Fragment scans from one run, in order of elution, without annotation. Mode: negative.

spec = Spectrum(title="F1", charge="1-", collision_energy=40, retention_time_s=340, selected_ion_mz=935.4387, mz_array=[78.9575, 139.9065, 140.0106, 155.9021, 170.8887, 196.0374, 252.9556, 270.9666, 279.2327, 288.9768, 476.2816, 533.1998, 535.2110, 579.2018, 612.4832, 627.2049, 843.4315], intensity_array=[100, 5, 6, 5, 4, 19, 7, 11, 14, 7, 5, 9, 11, 42, 4, 11, 16])

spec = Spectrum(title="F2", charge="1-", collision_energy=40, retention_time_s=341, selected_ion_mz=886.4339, mz_array=[78.9575, 99.9243, 114.9478, 115.9194, 141.9591, 152.9948, 179.8914, 180.8996, 196.8943, 279.2333, 415.2272, 540.1829, 542.2012, 560.2094, 588.1833, 826.3959, 868.4167, 886.4319], intensity_array=[100, 31, 8, 15, 8, 12, 30, 9, 35, 33, 5, 6, 14, 6, 6, 14, 15, 33])

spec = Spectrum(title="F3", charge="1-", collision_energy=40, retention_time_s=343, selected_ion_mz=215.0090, mz_array=[52.9914, 114.0058, 116.9941, 120.9207, 126.9982, 128.9946, 144.0081, 147.0055, 154.9939, 166.9919, 171.0187, 194.9867, 195.0052, 215.0098], intensity_array=[2, 1, 5, 2, 2, 3, 12, 2, 2, 8, 2, 7, 3, 100])

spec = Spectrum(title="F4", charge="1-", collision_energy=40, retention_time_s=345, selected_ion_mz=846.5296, mz_array=[78.9575, 153.8362, 245.2931, 281.2472, 283.2435, 327.2342, 365.9679, 532.0197, 653.8654, 696.7899, 846.5355], intensity_array=[26, 9, 9, 72, 26, 100, 9, 10, 10, 12, 59])

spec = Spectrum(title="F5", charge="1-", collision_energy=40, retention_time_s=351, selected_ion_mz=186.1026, mz_array=[63.9812, 92.9943, 97.9300, 99.9240, 115.9192, 116.9942, 145.0754, 166.9918, 170.0715, 186.1028], intensity_array=[2, 3, 3, 4, 5, 5, 6, 3, 19, 100])

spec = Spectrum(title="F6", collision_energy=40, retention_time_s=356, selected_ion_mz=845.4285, mz_array=[62.9623, 78.9575, 99.9241, 115.9191, 116.9271, 152.9938, 179.8914, 180.8993, 196.8941, 255.2339, 279.2336, 334.8734, 640.1298, 827.4274, 845.4280], intensity_array=[7, 76, 20, 37, 24, 12, 26, 8, 45, 14, 16, 7, 8, 12, 100])

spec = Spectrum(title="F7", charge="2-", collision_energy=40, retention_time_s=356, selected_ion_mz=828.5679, mz_array=[279.2327, 280.2364, 281.2394, 766.5379, 767.5456, 768.5477], intensity_array=[62, 64, 24, 5, 8, 100])

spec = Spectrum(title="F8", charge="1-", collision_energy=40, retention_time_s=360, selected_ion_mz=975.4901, mz_array=[89.9242, 90.9222, 90.9320, 91.9300, 93.9456, 107.9251, 109.9406, 146.9228, 147.9204, 149.9357, 192.9283, 193.9259, 465.6718, 549.8395, 604.4912, 791.5361, 901.6257, 906.0125], intensity_array=[20, 60, 81, 99, 14, 34, 23, 9, 12, 100, 19, 62, 10, 9, 9, 10, 11, 9])

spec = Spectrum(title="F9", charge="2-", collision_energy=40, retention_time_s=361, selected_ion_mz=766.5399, mz_array=[279.2330, 766.5414], intensity_array=[100, 34])

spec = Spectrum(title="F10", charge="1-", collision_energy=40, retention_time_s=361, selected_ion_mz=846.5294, mz_array=[69.9742, 78.9574, 80.9894, 83.8879, 118.1446, 183.8685, 228.2603, 281.2490, 283.2439, 327.2332, 470.3180, 489.5687, 522.6805, 710.3690, 730.2134, 751.2614, 846.5341], intensity_array=[16, 45, 11, 12, 12, 11, 14, 68, 25, 100, 18, 17, 15, 15, 16, 18, 50])

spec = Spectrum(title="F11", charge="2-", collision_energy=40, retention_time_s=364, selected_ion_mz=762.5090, mz_array=[140.0108, 241.2168, 253.2178, 279.2326, 303.2326, 476.2763, 702.5127, 762.5098], intensity_array=[10, 9, 11, 100, 85, 9, 18, 89])

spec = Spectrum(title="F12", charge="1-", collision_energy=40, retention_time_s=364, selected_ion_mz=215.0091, mz_array=[116.9943, 126.9992, 127.9950, 128.9946, 131.0101, 144.0080, 154.9939, 166.9915, 171.0192, 175.0006, 194.9871, 195.0053, 215.0100], intensity_array=[5, 2, 1, 3, 2, 11, 2, 9, 3, 2, 9, 3, 100])

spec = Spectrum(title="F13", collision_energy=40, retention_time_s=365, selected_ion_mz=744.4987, mz_array=[78.9576, 125.9733, 140.0106, 196.0366, 283.2426, 299.2739, 327.2328, 434.2694, 543.2771, 696.5688, 722.2801, 744.5041], intensity_array=[50, 7, 14, 8, 33, 9, 100, 32, 7, 7, 7, 36])

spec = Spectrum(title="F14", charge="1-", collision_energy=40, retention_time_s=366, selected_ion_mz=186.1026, mz_array=[92.9942, 97.9299, 99.9245, 116.9943, 145.0759, 166.9918, 170.0716, 186.1029], intensity_array=[3, 5, 4, 6, 7, 3, 18, 100])

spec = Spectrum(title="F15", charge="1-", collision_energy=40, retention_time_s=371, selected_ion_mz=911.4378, mz_array=[78.9575, 119.9842, 145.0867, 152.9944, 187.8924, 196.0373, 252.9556, 270.9662, 279.2311, 288.9765, 304.6909, 340.8949, 505.6974, 535.2144, 579.1992, 603.2007, 662.4167, 819.4288], intensity_array=[100, 6, 6, 6, 6, 18, 6, 12, 12, 10, 5, 5, 6, 12, 36, 14, 6, 15])

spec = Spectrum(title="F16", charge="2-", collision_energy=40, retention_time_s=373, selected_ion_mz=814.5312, mz_array=[115.9191, 140.0100, 196.0364, 265.5282, 279.2327, 283.2419, 284.2474, 305.2476, 306.2534, 307.2584, 327.2337, 328.2376, 329.2398, 503.2986, 504.3010, 754.5309, 814.5330, 1041.2161], intensity_array=[6, 7, 5, 5, 10, 6, 12, 17, 24, 9, 40, 39, 12, 9, 8, 16, 100, 6])

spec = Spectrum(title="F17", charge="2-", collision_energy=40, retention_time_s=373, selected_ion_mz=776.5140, mz_array=[115.9193, 140.0103, 267.2330, 268.2365, 269.2398, 283.2427, 284.2454, 327.2327, 328.2354, 329.2404, 466.2927, 776.5197], intensity_array=[3, 10, 25, 22, 7, 11, 8, 45, 28, 15, 7, 100])

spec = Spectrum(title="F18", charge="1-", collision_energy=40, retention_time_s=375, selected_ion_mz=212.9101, mz_array=[68.9942, 118.9229, 192.9903, 212.9106], intensity_array=[5, 100, 8, 25])

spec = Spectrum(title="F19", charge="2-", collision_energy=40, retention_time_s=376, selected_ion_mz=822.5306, mz_array=[172.7749, 206.9336, 255.2336, 281.2487, 283.2630, 293.1968, 303.2331, 327.2337, 329.2495, 536.3079, 762.5424, 822.5294, 1336.4856], intensity_array=[3, 3, 8, 37, 6, 3, 45, 8, 4, 4, 14, 100, 4])

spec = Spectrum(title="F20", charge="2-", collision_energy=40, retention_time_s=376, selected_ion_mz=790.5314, mz_array=[140.0098, 168.0420, 196.0376, 241.2179, 242.2211, 243.2236, 255.2333, 279.2328, 280.2361, 281.2392, 283.2418, 327.2330, 329.2485, 330.2525, 331.2554, 477.2810, 730.5324, 790.5362], intensity_array=[4, 3, 3, 13, 13, 3, 31, 36, 36, 15, 6, 25, 22, 27, 14, 5, 54, 100])

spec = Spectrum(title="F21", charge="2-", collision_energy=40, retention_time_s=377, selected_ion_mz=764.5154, mz_array=[128.0696, 140.0106, 196.0367, 218.5214, 232.0526, 268.2190, 277.5201, 279.2320, 280.2363, 281.2402, 302.2215, 303.2318, 304.2358, 305.2392, 364.3856, 642.0206, 764.5175], intensity_array=[4, 9, 6, 5, 4, 5, 4, 27, 27, 8, 5, 47, 60, 19, 4, 4, 100])

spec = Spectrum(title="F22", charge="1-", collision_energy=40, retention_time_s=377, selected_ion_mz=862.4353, mz_array=[78.9575, 99.9242, 115.9192, 116.9275, 152.9944, 158.9748, 159.9750, 173.0283, 179.8911, 196.8942, 279.2328, 327.2328, 385.9225, 542.2007, 802.3979, 802.5590, 818.3881, 862.4349], intensity_array=[100, 40, 49, 11, 18, 9, 9, 8, 22, 41, 26, 10, 10, 13, 17, 21, 8, 49])

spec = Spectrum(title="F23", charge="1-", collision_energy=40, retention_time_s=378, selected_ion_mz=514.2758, mz_array=[99.9243, 115.9193, 116.9271, 145.9300, 485.2726, 514.2761], intensity_array=[100, 40, 82, 10, 13, 43])

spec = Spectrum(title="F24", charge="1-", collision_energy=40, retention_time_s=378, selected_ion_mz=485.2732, mz_array=[99.9243, 115.9194, 116.9272, 485.2730], intensity_array=[8, 100, 99, 22])

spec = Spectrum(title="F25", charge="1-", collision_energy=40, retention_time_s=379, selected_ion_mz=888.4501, mz_array=[78.9575, 99.9243, 114.9478, 115.9194, 116.9275, 141.9588, 152.9944, 179.8919, 180.8992, 196.0367, 196.8944, 279.2321, 329.2481, 542.2005, 786.5176, 828.4145, 870.4435, 888.4485], intensity_array=[100, 31, 10, 19, 7, 11, 13, 28, 6, 5, 49, 26, 7, 8, 6, 15, 21, 48])

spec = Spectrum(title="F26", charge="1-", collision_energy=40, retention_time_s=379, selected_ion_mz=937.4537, mz_array=[78.9575, 140.0104, 155.9018, 187.8917, 194.0213, 196.0373, 252.9555, 270.9656, 279.2339, 535.2112, 579.2038, 585.2255, 629.2147, 845.4398], intensity_array=[100, 6, 4, 5, 5, 16, 5, 8, 8, 11, 31, 5, 11, 12])

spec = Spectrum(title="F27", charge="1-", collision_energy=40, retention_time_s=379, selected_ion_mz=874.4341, mz_array=[78.9575, 99.9243, 115.9193, 116.9267, 141.9589, 152.9953, 179.8915, 180.8990, 196.8941, 267.2328, 279.2322, 327.2333, 530.1951, 548.2127, 814.3881, 814.5434, 856.4279, 874.4399], intensity_array=[100, 27, 13, 6, 8, 19, 29, 10, 39, 19, 17, 21, 17, 5, 16, 19, 18, 46])

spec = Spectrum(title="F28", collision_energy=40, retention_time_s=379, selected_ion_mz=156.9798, mz_array=[113.9249, 114.9327], intensity_array=[100, 4])

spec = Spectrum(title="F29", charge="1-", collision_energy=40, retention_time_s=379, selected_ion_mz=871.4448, mz_array=[78.9574, 99.9243, 115.9193, 116.9269, 121.1237, 152.9949, 179.8909, 180.8988, 196.8938, 255.2338, 331.0339, 393.2029, 448.6748, 607.5162, 798.5065, 853.4386], intensity_array=[100, 15, 23, 15, 6, 9, 19, 9, 35, 16, 6, 6, 6, 7, 7, 12])

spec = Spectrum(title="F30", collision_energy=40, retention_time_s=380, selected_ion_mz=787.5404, mz_array=[78.9575, 121.9999, 140.0106, 279.2329, 280.2365, 281.2484, 283.2445, 327.2335, 328.2363, 505.2839, 787.5386], intensity_array=[100, 4, 27, 15, 8, 17, 5, 16, 12, 34, 50])

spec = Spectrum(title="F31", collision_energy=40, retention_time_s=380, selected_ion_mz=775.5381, mz_array=[59.0123, 78.9575, 122.0000, 140.0106, 152.9946, 196.0372, 229.1958, 267.2332, 268.2366, 281.2491, 282.2521, 283.2430, 284.2464, 327.2332, 328.2366, 464.2782, 465.2808], intensity_array=[13, 52, 4, 21, 4, 9, 6, 100, 61, 42, 41, 34, 28, 94, 97, 17, 16])

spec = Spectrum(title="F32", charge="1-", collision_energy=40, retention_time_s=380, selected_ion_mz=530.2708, mz_array=[99.9243, 115.9193, 116.9271, 144.9220, 160.8914, 161.8931, 485.2744, 486.2802], intensity_array=[64, 100, 42, 12, 21, 46, 6, 4])

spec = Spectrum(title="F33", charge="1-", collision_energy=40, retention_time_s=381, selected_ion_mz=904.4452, mz_array=[78.9574, 98.9475, 99.9242, 115.9194, 116.9268, 179.8912, 196.8942, 272.7675, 507.1194, 550.8490, 888.9476, 904.4476], intensity_array=[85, 100, 34, 23, 15, 29, 54, 12, 14, 14, 13, 37])

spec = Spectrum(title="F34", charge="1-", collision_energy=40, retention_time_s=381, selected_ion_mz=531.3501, mz_array=[61.0087, 99.9242, 100.9247, 115.9194, 116.9196, 116.9273, 160.8922, 161.8936, 162.8924, 487.3599, 531.3511], intensity_array=[15, 19, 6, 26, 8, 12, 4, 10, 100, 5, 42])

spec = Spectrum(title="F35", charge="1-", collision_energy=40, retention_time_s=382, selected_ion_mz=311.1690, mz_array=[69.0184, 69.0217, 183.0113, 197.0271, 222.9993, 311.1688], intensity_array=[3, 4, 55, 5, 3, 100])

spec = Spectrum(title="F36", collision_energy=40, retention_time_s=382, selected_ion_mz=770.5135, mz_array=[59.0122, 78.9575, 140.0107, 279.2323, 283.2429, 327.2336, 442.2721, 460.2842, 770.5143], intensity_array=[6, 43, 9, 5, 31, 100, 7, 22, 32])

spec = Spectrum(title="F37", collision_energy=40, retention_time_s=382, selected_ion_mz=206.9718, mz_array=[75.0015, 92.9941, 94.9918, 116.9944, 118.9918, 136.9844, 140.9944, 159.0050, 162.9819, 164.8945, 166.9921, 178.9922, 186.9830, 186.9976, 206.9721], intensity_array=[30, 14, 5, 11, 93, 6, 4, 4, 100, 33, 10, 5, 4, 17, 22])

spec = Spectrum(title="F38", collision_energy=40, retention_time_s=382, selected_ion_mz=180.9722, mz_array=[92.9923, 132.9893, 136.9824, 160.9849, 161.0017, 180.9724], intensity_array=[65, 4, 100, 4, 6, 14])

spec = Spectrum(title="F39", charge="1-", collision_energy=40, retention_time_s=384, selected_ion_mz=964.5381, mz_array=[115.9193, 158.9743], intensity_array=[100, 25])

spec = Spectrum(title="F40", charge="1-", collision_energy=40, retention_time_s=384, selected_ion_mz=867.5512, mz_array=[61.9868], intensity_array=[100])

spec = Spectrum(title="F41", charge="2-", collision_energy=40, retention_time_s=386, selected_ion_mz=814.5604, mz_array=[267.2327, 279.2328, 754.5396], intensity_array=[36, 83, 100])

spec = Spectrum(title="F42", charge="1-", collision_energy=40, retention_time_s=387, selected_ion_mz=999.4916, mz_array=[89.9241, 90.9222, 90.9320, 91.9250, 91.9299, 93.9457, 107.9248, 109.9406, 135.8649, 147.9195, 149.9358, 192.9285, 193.9268, 296.9432, 304.3683, 567.0286, 589.8018, 877.2567], intensity_array=[13, 41, 79, 11, 79, 26, 29, 24, 10, 20, 100, 22, 57, 10, 10, 13, 13, 14])

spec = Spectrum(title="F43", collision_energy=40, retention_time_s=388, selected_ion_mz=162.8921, mz_array=[80.1115, 91.0176, 92.9943, 118.9914, 119.0131, 135.0445, 140.8653, 142.0484, 142.9920, 145.8898, 162.8926], intensity_array=[2, 4, 17, 5, 2, 2, 2, 2, 7, 3, 100])

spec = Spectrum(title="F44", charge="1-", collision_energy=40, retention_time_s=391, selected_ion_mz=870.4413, mz_array=[78.9575, 99.9244, 114.9478, 115.9194, 141.9586, 179.8914, 180.8991, 196.8947, 219.9222, 391.4725, 395.6612, 399.2305, 410.2409, 526.2033, 569.2666, 810.3971, 852.4317, 870.4459], intensity_array=[100, 22, 9, 13, 9, 43, 9, 39, 6, 5, 5, 10, 6, 27, 7, 10, 16, 36])

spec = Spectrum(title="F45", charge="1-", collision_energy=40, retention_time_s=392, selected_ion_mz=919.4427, mz_array=[78.9575, 89.9753, 112.9843, 170.8886, 180.8973, 187.8907, 214.9402, 221.9237, 309.1429, 460.2861, 461.2854, 563.2054, 827.4380], intensity_array=[100, 7, 27, 8, 7, 9, 10, 7, 8, 12, 12, 42, 26])

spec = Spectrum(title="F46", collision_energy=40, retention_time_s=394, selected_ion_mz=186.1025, mz_array=[113.9250, 116.9949, 142.8969, 145.0762, 158.8924, 170.0720, 186.1028], intensity_array=[3, 5, 5, 4, 6, 20, 100])

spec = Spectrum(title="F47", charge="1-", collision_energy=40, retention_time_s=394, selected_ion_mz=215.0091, mz_array=[116.9944, 126.9991, 128.9942, 144.0079, 166.9916, 171.0186, 174.9999, 194.9865, 195.0051, 215.0099], intensity_array=[5, 3, 6, 10, 5, 3, 2, 9, 4, 100])

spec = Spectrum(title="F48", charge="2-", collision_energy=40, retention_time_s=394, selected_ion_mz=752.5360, mz_array=[227.2013, 228.2051, 229.2072, 255.2332, 256.2365, 257.2397, 691.5130, 692.5159], intensity_array=[46, 34, 11, 29, 29, 13, 9, 100])

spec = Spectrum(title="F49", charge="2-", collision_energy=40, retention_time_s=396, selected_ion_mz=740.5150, mz_array=[103.4363, 140.0104, 194.9958, 227.2002, 255.2325, 277.2189, 279.2328, 280.2365, 281.2400, 282.2516, 404.8961, 645.2148, 740.5156, 1368.0759, 1434.8767], intensity_array=[5, 8, 6, 6, 6, 8, 70, 86, 39, 6, 5, 6, 100, 7, 7])

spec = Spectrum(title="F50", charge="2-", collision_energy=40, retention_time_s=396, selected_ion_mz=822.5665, mz_array=[281.2478, 283.2434, 303.2320, 327.2332, 452.3136, 762.5470, 762.6856], intensity_array=[6, 5, 5, 26, 7, 100, 5])

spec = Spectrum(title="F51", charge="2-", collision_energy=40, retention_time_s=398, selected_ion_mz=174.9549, mz_array=[100.9243, 116.9195, 117.9272, 118.9649, 146.9601, 154.9922, 174.9552, 189.0068], intensity_array=[7, 5, 5, 36, 100, 18, 7, 4])

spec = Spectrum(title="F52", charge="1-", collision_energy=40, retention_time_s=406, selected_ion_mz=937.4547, mz_array=[78.9575, 96.9388, 139.9064, 152.9947, 155.9011, 185.8862, 187.8924, 215.9236, 245.9340, 283.2646, 314.9570, 509.6788, 526.2462, 540.1786, 547.5114, 581.2183, 721.8201, 937.4664], intensity_array=[100, 5, 9, 11, 5, 8, 5, 5, 7, 7, 5, 6, 4, 6, 5, 42, 5, 10])

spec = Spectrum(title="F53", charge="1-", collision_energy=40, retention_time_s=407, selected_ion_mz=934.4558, mz_array=[78.9575, 98.9474, 99.9244, 114.9478, 115.9194, 141.9591, 152.9950, 178.8837, 179.8914, 180.8994, 196.8943, 283.2646, 327.2345, 419.2563, 505.1113, 544.2155, 788.5239, 830.4230], intensity_array=[83, 8, 15, 9, 11, 12, 12, 5, 23, 10, 100, 20, 4, 9, 5, 5, 6, 38])

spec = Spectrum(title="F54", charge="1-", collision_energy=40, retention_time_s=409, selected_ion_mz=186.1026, mz_array=[78.9152, 99.9242, 116.9942, 145.0757, 158.8935, 170.0713, 186.1028], intensity_array=[2, 3, 4, 6, 4, 20, 100])

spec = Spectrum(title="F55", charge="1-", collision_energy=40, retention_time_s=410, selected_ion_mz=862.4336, mz_array=[78.9575, 99.9243, 114.9480, 115.9193, 152.9948, 179.8915, 196.8942, 219.7709, 255.2337, 507.2406, 518.1972, 536.2057, 591.8859, 666.0505, 802.3850, 802.5870, 844.4338, 862.4310], intensity_array=[100, 22, 8, 15, 17, 30, 42, 7, 32, 8, 20, 7, 8, 8, 13, 8, 13, 46])

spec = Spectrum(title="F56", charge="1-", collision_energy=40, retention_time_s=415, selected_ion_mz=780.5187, mz_array=[78.9574, 241.8529, 303.2326, 780.5278], intensity_array=[23, 12, 100, 51])

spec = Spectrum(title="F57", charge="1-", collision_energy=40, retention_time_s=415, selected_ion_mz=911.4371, mz_array=[66.0921, 78.9574, 152.9946, 196.0372, 255.2337, 467.9423, 481.4805, 527.2059, 555.2041, 578.4206, 627.1925, 819.4274], intensity_array=[11, 100, 11, 15, 19, 10, 12, 19, 40, 12, 14, 22])

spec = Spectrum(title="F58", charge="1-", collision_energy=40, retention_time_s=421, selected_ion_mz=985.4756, mz_array=[78.9574, 98.9475, 99.9243, 115.9196, 116.9271, 150.1271, 152.9949, 179.8914, 180.8990, 196.8942, 200.8951, 208.8948, 283.2638, 378.4005, 503.1900, 949.4611, 967.4650, 985.4772], intensity_array=[100, 90, 25, 35, 41, 6, 6, 43, 24, 52, 5, 6, 19, 6, 7, 9, 30, 79])

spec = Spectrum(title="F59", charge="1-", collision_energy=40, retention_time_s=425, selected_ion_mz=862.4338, mz_array=[78.9575, 98.9474, 99.9244, 114.9480, 115.9193, 116.9270, 141.9591, 152.9948, 179.8912, 180.8992, 196.0380, 196.8942, 255.2333, 518.1979, 536.2083, 802.3908, 844.4239, 862.4297], intensity_array=[100, 5, 31, 9, 16, 4, 12, 14, 27, 8, 7, 46, 36, 23, 6, 22, 16, 46])

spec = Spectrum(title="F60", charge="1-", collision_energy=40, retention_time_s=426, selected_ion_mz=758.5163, mz_array=[78.9573, 283.2450, 327.2339, 362.8286, 448.2845, 537.2686, 621.5371, 739.5213, 758.5125], intensity_array=[51, 44, 100, 12, 29, 13, 14, 12, 41])

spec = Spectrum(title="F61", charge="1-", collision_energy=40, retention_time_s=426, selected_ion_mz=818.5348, mz_array=[78.9206, 78.9574, 80.0195, 83.0793, 154.0825, 283.2645, 327.2342, 693.5312, 818.5391], intensity_array=[17, 56, 20, 22, 19, 72, 91, 24, 100])

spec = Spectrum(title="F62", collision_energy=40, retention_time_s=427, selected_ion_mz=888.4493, mz_array=[78.9575, 96.9681, 99.9243, 115.9197, 152.9947, 179.8913, 196.8944, 241.0124, 242.0179, 243.0189, 281.2479, 283.2653, 284.2667, 285.2726, 304.2387, 544.2115, 828.4161, 870.4546], intensity_array=[100, 16, 19, 7, 18, 15, 25, 14, 7, 6, 17, 12, 12, 8, 6, 16, 8, 9])

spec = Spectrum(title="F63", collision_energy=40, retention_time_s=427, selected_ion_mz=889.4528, mz_array=[78.9575, 96.9683, 99.9242, 114.9481, 152.9946, 179.8913, 196.0374, 196.8943, 197.8944, 281.2490, 282.2521, 284.2680, 461.1396, 544.2142, 545.2187, 829.4125, 871.4434, 889.4503], intensity_array=[100, 7, 20, 7, 18, 18, 7, 27, 7, 14, 7, 6, 6, 6, 12, 12, 16, 29])

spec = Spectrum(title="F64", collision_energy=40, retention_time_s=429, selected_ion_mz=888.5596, mz_array=[78.9575, 96.9680, 98.9478, 99.9244, 114.9482, 115.9193, 116.9273, 141.9592, 152.9950, 179.8912, 180.8992, 196.0377, 196.8943, 241.0129, 281.2483, 544.2149, 828.4053, 870.4403], intensity_array=[100, 6, 4, 33, 8, 15, 5, 9, 14, 24, 10, 5, 42, 4, 28, 16, 13, 13])

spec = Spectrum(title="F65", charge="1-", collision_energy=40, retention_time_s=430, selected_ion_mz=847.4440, mz_array=[71.0654, 78.9574, 94.1329, 99.9240, 115.9195, 116.9273, 179.8911, 196.8942, 261.0905, 281.2453, 829.4387, 847.4457], intensity_array=[10, 79, 9, 20, 30, 23, 27, 39, 10, 11, 15, 100])

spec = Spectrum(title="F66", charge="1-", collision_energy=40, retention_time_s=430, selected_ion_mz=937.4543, mz_array=[78.9574, 104.9364, 179.2226, 196.0371, 281.2503, 288.9747, 335.7696, 537.2254, 553.2228, 581.2172, 627.2021], intensity_array=[100, 7, 7, 20, 15, 9, 8, 14, 10, 37, 10])

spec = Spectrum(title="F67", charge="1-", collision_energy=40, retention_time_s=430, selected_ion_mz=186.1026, mz_array=[58.0170, 116.9943, 125.0962, 141.9345, 148.0115, 170.0711, 186.1027], intensity_array=[5, 7, 5, 5, 5, 16, 100])

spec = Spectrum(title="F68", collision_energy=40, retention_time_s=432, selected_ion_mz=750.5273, mz_array=[78.9575, 152.9948, 168.0423, 255.2341, 256.2363, 281.2475, 282.2516, 283.2556, 689.5655, 690.5660, 750.5283], intensity_array=[100, 4, 24, 5, 8, 11, 17, 10, 5, 78, 22])

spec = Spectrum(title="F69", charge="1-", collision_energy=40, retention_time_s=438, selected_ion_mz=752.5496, mz_array=[78.9574, 97.0485, 149.1815, 158.0258, 255.2335, 274.1204, 281.2485, 462.2727, 590.1899, 641.6725, 752.5521], intensity_array=[21, 6, 6, 13, 66, 8, 100, 6, 7, 8, 62])

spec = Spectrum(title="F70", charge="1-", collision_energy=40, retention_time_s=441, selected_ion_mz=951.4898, mz_array=[89.9243, 90.9223, 90.9320, 91.9297, 93.9455, 107.9247, 149.9359, 181.2049, 192.9286, 193.9264, 219.2378, 222.1886, 238.9246, 463.8590, 659.9161], intensity_array=[19, 53, 81, 90, 12, 26, 100, 11, 16, 69, 10, 14, 12, 10, 11])

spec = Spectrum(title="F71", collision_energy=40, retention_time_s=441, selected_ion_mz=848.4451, mz_array=[78.9575, 99.9243, 115.9192, 116.9267, 122.9840, 152.9949, 179.8917, 180.8914, 196.8939, 255.2348, 283.2672, 327.2335, 335.7665, 419.2560, 538.3128, 610.6574, 816.5187, 848.4460], intensity_array=[77, 8, 21, 12, 9, 20, 14, 10, 17, 9, 72, 100, 8, 9, 11, 9, 11, 61])

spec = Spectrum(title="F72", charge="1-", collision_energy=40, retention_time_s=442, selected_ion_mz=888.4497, mz_array=[78.9574, 98.9476, 99.9244, 115.9191, 152.9947, 179.8914, 196.0363, 196.8941, 281.2487, 325.7217, 454.1890, 501.7716, 544.2173, 726.5480, 828.4144, 870.4415, 888.4398], intensity_array=[100, 20, 28, 19, 17, 26, 10, 37, 30, 8, 8, 9, 21, 8, 24, 17, 60])

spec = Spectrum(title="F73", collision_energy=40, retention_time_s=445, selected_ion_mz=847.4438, mz_array=[78.9575, 99.9243, 103.1360, 115.9193, 116.9270, 118.9931, 152.9939, 179.8915, 180.8987, 196.8944, 255.2337, 281.2498, 543.9814, 602.3237, 847.4432], intensity_array=[60, 10, 9, 34, 30, 8, 15, 31, 13, 30, 16, 11, 10, 9, 100])

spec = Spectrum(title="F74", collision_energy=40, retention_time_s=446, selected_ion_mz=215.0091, mz_array=[116.9945, 128.9944, 130.9936, 144.0079, 147.0050, 151.8701, 166.9918, 171.0194, 174.9997, 194.9867, 195.0052, 215.0100], intensity_array=[4, 5, 3, 14, 3, 2, 7, 2, 3, 8, 4, 100])

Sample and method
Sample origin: Mus musculus
MS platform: Thermo Q Exactive Plus Orbitrap
Preparation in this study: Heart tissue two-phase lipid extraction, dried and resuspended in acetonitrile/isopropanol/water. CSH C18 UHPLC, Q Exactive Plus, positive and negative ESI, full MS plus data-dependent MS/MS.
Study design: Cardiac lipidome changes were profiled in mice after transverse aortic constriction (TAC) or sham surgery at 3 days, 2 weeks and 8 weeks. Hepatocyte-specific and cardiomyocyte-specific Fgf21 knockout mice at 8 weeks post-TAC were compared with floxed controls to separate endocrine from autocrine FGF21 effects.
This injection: material: heart; method: negative ion mode, reversed phase C18; time: 2 weeks post-surgery; treatment: transverse aortic constriction; genotype: Fgf21 floxed control (wild type)
Project: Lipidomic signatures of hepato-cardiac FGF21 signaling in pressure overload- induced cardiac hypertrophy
